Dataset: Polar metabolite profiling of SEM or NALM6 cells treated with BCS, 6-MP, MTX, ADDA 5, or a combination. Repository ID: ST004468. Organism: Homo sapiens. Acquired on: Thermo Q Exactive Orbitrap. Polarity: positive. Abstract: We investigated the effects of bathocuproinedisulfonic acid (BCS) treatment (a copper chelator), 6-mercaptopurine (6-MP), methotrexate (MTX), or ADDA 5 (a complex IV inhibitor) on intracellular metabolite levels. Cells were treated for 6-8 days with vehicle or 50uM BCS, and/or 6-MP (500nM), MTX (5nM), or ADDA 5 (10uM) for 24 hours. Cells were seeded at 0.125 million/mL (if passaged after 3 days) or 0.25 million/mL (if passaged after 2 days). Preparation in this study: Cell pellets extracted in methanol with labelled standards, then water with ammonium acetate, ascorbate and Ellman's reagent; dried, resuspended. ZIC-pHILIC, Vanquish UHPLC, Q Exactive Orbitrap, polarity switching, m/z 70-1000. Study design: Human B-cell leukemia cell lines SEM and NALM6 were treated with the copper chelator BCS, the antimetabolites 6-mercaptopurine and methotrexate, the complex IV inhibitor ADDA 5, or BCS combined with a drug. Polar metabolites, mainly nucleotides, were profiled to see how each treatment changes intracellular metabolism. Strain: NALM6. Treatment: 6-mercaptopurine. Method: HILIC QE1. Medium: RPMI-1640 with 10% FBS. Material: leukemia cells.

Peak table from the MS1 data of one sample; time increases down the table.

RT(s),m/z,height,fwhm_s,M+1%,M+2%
83,124.073,2.6e5,16,-,-
83,98.047,1.8e5,13,-,-
83,136.050,1.4e5,41,-,-
83,124.040,1.4e5,33,-,-
83,124.731,1.2e5,31,-,-
83,220.119,1.0e5,68,-,-
83,124.237,1.0e5,21,-,-
83,124.108,9.9e4,13,-,-
83,124.277,9.2e4,15,-,-
83,179.045,7.4e4,34,-,-
83,490.180,6.9e4,11,-,-
83,206.066,6.7e4,13,-,-
83,354.987,6.6e4,15,-,-
83,124.021,6.5e4,21,-,-
83,157.060,5.9e4,42,-,-
83,156.029,5.3e4,11,-,-
83,180.174,5.2e4,16,-,-
85,227.175,7.0e4,37,-,-
87,435.219,5.5e5,44,-,-
87,461.206,4.1e5,13,-,-
87,370.167,2.8e5,43,-,-
87,538.194,1.5e5,34,-,-
87,343.147,1.2e5,24,-,-
87,84.064,1.2e5,63,-,-
87,182.190,1.1e5,42,-,-
87,170.117,1.1e5,10,-,-
87,746.604,9.4e4,8,-,-
87,260.185,9.3e4,49,-,-
87,312.126,8.9e4,26,-,-
87,421.128,8.8e4,49,-,-
87,354.151,8.3e4,44,-,-
87,239.011,8.3e4,65,-,-
87,329.005,8.1e4,21,-,-
87,200.128,7.9e4,21,-,-
87,117.070,7.7e4,41,-,-
87,117.138,6.9e4,10,-,-
87,380.336,6.6e4,28,-,-
87,88.021,5.7e4,45,-,-
88,251.185,2.2e5,62,-,-
88,305.141,1.2e5,37,-,-
88,88.112,8.1e4,23,-,-
88,300.216,7.1e4,81,-,-
88,236.110,5.6e4,26,-,-
90,75.055,7.3e5,61,-,-
90,100.112,1.8e5,68,-,-
90,145.097,8.7e4,74,-,-
90,313.143,4.6e4,10,-,-
91,128.953,2.3e5,45,-,-
91,112.087,1.9e5,21,-,-
91,176.139,9.6e4,31,-,-
91,132.076,7.8e4,21,-,-
91,274.273,6.6e4,16,-,-
91,245.072,6.2e4,10,-,-
91,123.100,5.0e4,11,-,-
93,112.050,6.6e5,48,-,-
93,120.055,1.5e5,55,-,-
93,180.096,9.4e4,34,-,-
93,96.068,8.3e4,15,-,-
93,183.149,5.8e4,8,-,-
95,123.447,1.2e5,42,-,-
95,126.055,7.0e4,26,-,-
95,151.050,6.7e4,18,-,-
95,165.029,6.2e4,11,-,-
95,179.112,5.8e4,15,-,-
95,370.221,4.9e4,13,-,-
95,108.055,4.8e4,21,-,-
96,130.159,1.0e5,16,-,-
96,462.209,9.0e4,20,-,-
96,80.049,8.4e4,69,-,-
96,360.362,7.1e4,28,-,-
96,240.180,6.3e4,19,-,-
96,487.234,6.2e4,13,-,-
96,238.122,5.7e4,21,-,-
96,91.724,4.7e4,18,-,-
96,219.174,4.7e4,11,-,-
98,103.086,2.2e5,6,-,-
98,91.050,1.7e5,62,-,-
98,381.170,1.6e5,56,-,-
98,109.063,9.1e4,36,-,-
98,156.102,8.1e4,33,-,-
98,282.115,7.9e4,10,-,-
100,124.124,7.3e5,16,-,-
100,167.092,6.8e5,92,-,-
100,124.049,5.8e5,10,-,-
100,163.097,3.5e5,13,-,-
100,97.039,1.8e5,16,-,-
100,410.373,1.7e5,28,-,-
100,165.077,1.2e5,41,-,-
100,133.079,8.4e4,7,-,-
100,175.148,7.6e4,15,-,-
100,135.101,7.6e4,18,-,-
100,151.021,6.2e4,11,-,-
100,165.065,5.8e4,15,-,-
101,506.256,4.6e5,50,-,-
101,386.162,2.5e5,46,-,-
101,354.227,1.7e5,18,-,-
101,436.222,1.5e5,28,-,-
101,439.223,1.5e5,15,-,-
101,551.170,1.0e5,32,-,-
101,485.218,8.9e4,45,-,-
101,372.237,8.6e4,10,-,-
101,211.169,8.0e4,46,-,-
101,764.572,7.9e4,8,-,-
101,308.167,7.1e4,23,-,-
101,179.060,6.0e4,28,-,-
103,518.256,7.3e5,46,35,-
103,244.088,1.2e5,15,-,-
103,180.044,1.1e5,18,-,-
103,427.166,7.7e4,8,-,-
103,338.341,6.8e4,37,-,-
104,503.229,1.4e5,41,-,-
104,188.128,7.1e4,15,-,-
104,143.039,6.8e4,13,-,-
104,105.044,6.3e4,15,-,-
106,124.111,1.2e5,42,-,-
106,71.060,1.1e5,21,-,-
106,368.424,9.3e4,11,-,-
108,76.039,6.3e5,6,-,-
108,339.289,4.7e5,11,-,-
108,142.061,3.1e5,31,-,-
108,144.076,2.9e5,29,-,-
108,89.071,2.8e5,10,-,-
108,170.092,2.7e5,29,-,-
108,103.050,1.9e5,19,-,-
108,130.061,1.7e5,16,-,-
108,136.086,1.7e5,16,-,-
108,171.087,1.5e5,6,-,-
108,145.097,1.4e5,8,-,-
108,141.077,1.4e5,23,-,-
108,129.065,1.3e5,11,-,-
108,169.072,1.3e5,55,-,-
108,314.341,9.2e4,13,-,-
108,200.164,9.1e4,26,-,-
109,930.423,6.6e5,6,49,-
109,663.452,5.8e5,21,52,-
109,959.396,5.6e5,6,57,-
109,577.518,5.2e5,13,-,-
109,885.545,4.7e5,10,51,-
109,625.517,3.3e5,11,-,-
109,578.521,3.2e5,13,-,-
109,385.273,3.1e5,19,-,-
109,626.522,2.2e5,6,-,-
109,445.176,2.1e5,37,-,-
109,599.502,2.0e5,6,-,-
109,864.570,2.0e5,8,-,-
109,419.112,2.0e5,24,-,-
109,152.082,1.9e5,11,-,-
109,774.537,1.9e5,10,-,-
109,522.251,1.6e5,42,-,-
109,502.243,1.4e5,15,-,-
109,484.253,1.2e5,44,-,-
109,128.070,1.1e5,19,-,-
111,918.369,7.3e5,8,68,-
111,887.563,7.1e5,10,83,-
111,880.588,6.9e5,11,48,-
111,680.479,6.3e5,10,44,-
111,748.523,6.3e5,11,60,-
111,876.558,4.4e5,8,-,-
111,909.544,4.2e5,10,48,-
111,901.343,3.6e5,8,-,-
111,878.570,3.1e5,10,-,-
111,778.571,2.6e5,11,-,-
111,760.511,2.6e5,14,-,-
111,603.533,2.4e5,11,-,-
111,605.549,2.3e5,11,-,-
111,852.556,2.0e5,11,-,-
111,682.362,1.9e5,6,-,-
111,780.588,1.9e5,10,-,-
111,195.087,1.3e5,23,-,-
111,421.334,9.6e4,64,-,-
113,654.331,6.9e5,13,46,-
113,695.356,5.5e5,11,29,-
113,820.619,5.3e5,14,57,-
113,796.582,4.6e5,18,56,-
113,742.535,4.5e5,10,56,-
113,882.602,4.4e5,14,53,-
113,122.071,4.3e5,48,-,-
113,822.634,4.2e5,14,42,-
113,87.398,3.8e5,14,-,-
113,674.286,3.5e5,11,-,-
113,802.594,3.5e5,18,-,-
113,818.601,3.0e5,16,79,-
113,786.525,2.5e5,6,-,-
113,637.304,2.3e5,6,-,-
113,89.840,2.1e5,11,-,-
113,87.623,1.7e5,8,-,-
113,213.098,1.5e5,13,-,-
113,575.502,1.5e5,8,-,-
113,782.599,1.4e5,10,-,-
113,90.064,1.4e5,10,-,-
113,139.098,1.2e5,10,-,-
113,172.071,1.2e5,29,-,-
114,794.566,4.0e5,18,-,-
114,124.125,3.6e5,11,-,-
114,716.522,2.9e5,16,-,-
114,89.842,2.9e5,16,-,-
114,449.148,2.5e5,8,-,-
114,87.509,1.9e5,16,-,-
116,384.771,7.3e5,11,-,-
116,718.536,6.9e5,19,54,-
116,740.521,6.1e5,18,64,-
116,81.394,5.9e5,16,-,-
116,87.399,5.6e5,16,-,-
116,774.634,5.4e5,16,40,-
116,84.620,5.2e5,16,-,-
116,776.580,4.9e5,27,-,-
116,538.519,4.7e5,16,-,-
116,838.627,4.4e5,19,-,-
116,466.175,4.2e5,10,-,-
116,704.522,4.2e5,18,52,-
116,81.393,4.1e5,16,-,-
116,813.681,4.1e5,37,-,-
116,754.535,4.1e5,22,-,-
116,84.285,3.8e5,16,-,-
116,720.550,3.8e5,16,49,-
116,742.572,3.7e5,16,47,-
116,84.619,3.7e5,16,-,-
116,804.552,3.1e5,18,52,-
116,86.951,3.0e5,16,-,-
116,800.614,3.0e5,16,49,-
116,466.090,2.8e5,6,-,-
116,84.283,2.7e5,22,-,-
116,90.066,2.6e5,16,-,-
116,87.511,2.6e5,16,-,-
116,798.597,2.5e5,35,65,-
116,700.571,2.4e5,14,-,-
116,81.506,2.3e5,16,-,-
116,86.950,2.2e5,22,-,-
116,87.175,2.1e5,14,-,-
116,826.592,1.9e5,14,-,-
116,678.468,1.8e5,13,-,-
116,84.396,1.7e5,8,-,-
116,520.508,1.6e5,18,-,-
116,728.520,1.6e5,6,-,-
116,87.063,1.5e5,8,-,-
116,692.448,1.3e5,8,-,-
116,82.955,1.3e5,8,-,-
117,446.992,7.1e5,11,-,-
117,399.250,6.2e5,13,-,-
117,870.994,4.0e5,8,-,-
117,692.556,3.2e5,27,-,-
117,209.117,3.1e5,10,-,-
117,453.367,3.1e5,11,-,-
117,676.453,2.8e5,16,-,-
117,462.966,2.8e5,8,-,-
117,408.007,2.7e5,8,-,-
117,502.040,2.4e5,11,-,-
117,295.190,2.3e5,6,-,-
117,269.058,2.3e5,6,-,-
117,255.122,2.3e5,8,-,-
117,293.174,2.1e5,10,-,-
117,680.521,2.1e5,14,-,-
117,690.539,2.0e5,19,-,-
117,81.504,1.5e5,14,-,-
119,470.068,4.8e5,10,-,-
119,650.437,3.5e5,13,-,-
119,85.076,3.5e5,24,-,-
119,237.111,3.0e5,10,-,-
119,356.242,2.5e5,10,-,-
119,450.306,2.0e5,11,-,-
119,154.097,1.8e5,29,-,-
119,165.113,1.8e5,87,-,-
119,168.076,1.4e5,14,-,-
119,370.331,1.3e5,8,-,-
121,338.341,7.1e5,11,26,-
121,530.287,6.3e5,11,-,-
121,117.066,5.0e5,18,-,-
121,275.112,4.8e5,10,-,-
121,392.253,4.5e5,13,-,-
121,689.557,3.5e5,14,-,-
121,73.076,3.4e5,19,-,-
121,329.004,3.3e5,10,-,-
121,159.065,3.2e5,10,-,-
121,774.562,3.1e5,34,43,-
121,110.071,3.1e5,27,-,-
121,269.210,3.1e5,11,-,-
121,312.325,2.9e5,8,-,-
121,412.389,2.8e5,14,-,-
121,814.685,2.8e5,16,-,-
121,78.174,2.6e5,11,-,-
121,254.211,2.6e5,6,-,-
121,336.325,2.6e5,21,-,-
121,554.286,2.5e5,10,-,-
121,380.190,2.5e5,6,-,-
121,755.539,2.4e5,21,-,-
121,803.596,2.3e5,19,-,-
121,101.034,2.2e5,29,-,-
121,272.221,2.2e5,8,-,-
121,97.076,2.1e5,29,-,-
121,708.542,2.1e5,11,-,-
121,142.097,2.0e5,26,-,-
121,226.083,1.9e5,21,-,-
121,800.577,1.8e5,13,-,-
121,115.086,1.8e5,27,-,-
121,795.570,1.7e5,22,-,-
121,119.081,1.7e5,31,-,-
121,78.173,1.6e5,13,-,-
121,91.724,1.3e5,23,-,-
122,369.351,5.3e5,35,-,-
122,163.075,5.2e5,18,-,-
122,352.320,5.1e5,16,-,-
122,332.149,4.8e5,14,-,-
122,485.357,4.5e5,11,-,-
122,532.083,4.2e5,10,-,-
122,572.333,3.7e5,10,-,-
122,387.192,3.4e5,8,-,-
122,126.066,3.4e5,89,-,-
122,675.542,3.3e5,14,-,-
122,354.336,3.2e5,26,-,-
122,277.200,3.1e5,6,-,-
122,429.085,2.7e5,10,-,-
122,161.082,2.4e5,79,-,-
122,294.227,2.3e5,10,-,-
122,360.180,2.2e5,10,-,-
122,401.340,2.2e5,11,-,-
122,84.055,2.0e5,14,-,-
122,223.169,2.0e5,6,-,-
122,251.200,1.9e5,8,-,-
122,550.350,1.9e5,13,-,-
122,278.093,1.7e5,8,-,-
124,118.065,5.5e5,16,-,-
124,315.122,5.2e5,11,-,-
124,330.053,4.9e5,14,-,-
124,293.195,4.5e5,6,-,-
124,546.354,4.2e5,11,-,-
124,356.013,3.7e5,10,-,-
124,393.158,3.7e5,14,-,-
124,195.138,3.5e5,13,-,-
124,114.037,3.4e5,8,-,-
124,526.292,3.2e5,10,-,-
124,327.007,2.9e5,10,-,-
124,124.072,2.9e5,27,-,-
124,208.169,2.7e5,8,-,-
124,373.061,2.4e5,10,-,-
124,279.180,2.3e5,8,-,-
124,124.101,2.2e5,21,-,-
124,193.158,2.0e5,19,-,-
124,568.339,1.9e5,10,-,-
124,510.355,1.7e5,11,-,-
124,101.059,1.6e5,8,-,-
124,364.150,1.5e5,6,-,-
124,172.141,1.5e5,10,-,-
124,731.605,1.5e5,18,-,-
124,131.085,1.4e5,45,-,-
124,288.253,1.2e5,6,-,-
124,181.043,1.2e5,8,-,-
125,198.185,6.9e5,13,-,-
125,180.174,5.9e5,8,-,-
125,266.172,4.7e5,10,-,-
125,250.062,4.6e5,8,-,-
125,302.243,3.0e5,10,-,-
125,289.248,2.8e5,8,-,-
125,386.020,2.5e5,10,-,-
125,211.169,1.9e5,14,-,-
125,181.158,1.8e5,10,-,-
127,309.126,4.8e5,10,-,-
127,450.096,3.9e5,19,-,-
127,209.153,3.6e5,13,-,-
127,87.055,2.5e5,84,-,-
127,269.138,2.4e5,8,-,-
127,163.148,2.1e5,10,-,-
127,310.221,1.8e5,10,-,-
129,494.323,6.4e5,11,-,-
129,192.138,5.2e5,10,-,-
129,295.211,4.4e5,6,-,-
129,124.074,2.7e5,10,-,-
129,87.091,2.4e5,6,-,-
129,184.169,1.9e5,11,-,-
129,394.106,1.7e5,8,-,-
129,175.148,1.5e5,8,-,-
129,154.061,1.3e5,8,-,-
130,584.107,7.0e5,6,-,-
130,476.306,6.7e5,6,-,-
130,370.273,6.7e5,14,-,-
130,320.069,5.6e5,10,-,-
130,368.036,5.4e5,6,-,-
130,230.175,5.2e5,8,-,-
130,520.332,4.3e5,6,-,-
130,536.096,3.8e5,8,-,-
130,242.174,3.8e5,13,-,-
130,214.180,3.6e5,19,-,-
130,378.075,3.3e5,18,-,-
130,529.047,3.2e5,6,-,-
130,310.110,3.2e5,21,-,-
130,240.231,3.1e5,6,-,-
130,236.047,3.0e5,6,-,-
130,327.145,2.6e5,6,-,-
130,371.326,2.6e5,6,-,-
130,115.050,2.6e5,103,-,-
130,435.042,2.4e5,6,-,-
130,406.143,2.3e5,15,-,-
130,400.243,2.3e5,8,-,-
130,167.106,2.0e5,8,-,-
130,112.075,2.0e5,8,-,-
130,608.388,1.9e5,18,-,-
130,225.196,1.9e5,10,-,-
130,103.086,1.8e5,26,-,-
130,116.082,1.8e5,8,-,-
130,126.102,1.7e5,13,-,-
130,170.117,1.2e5,16,-,-
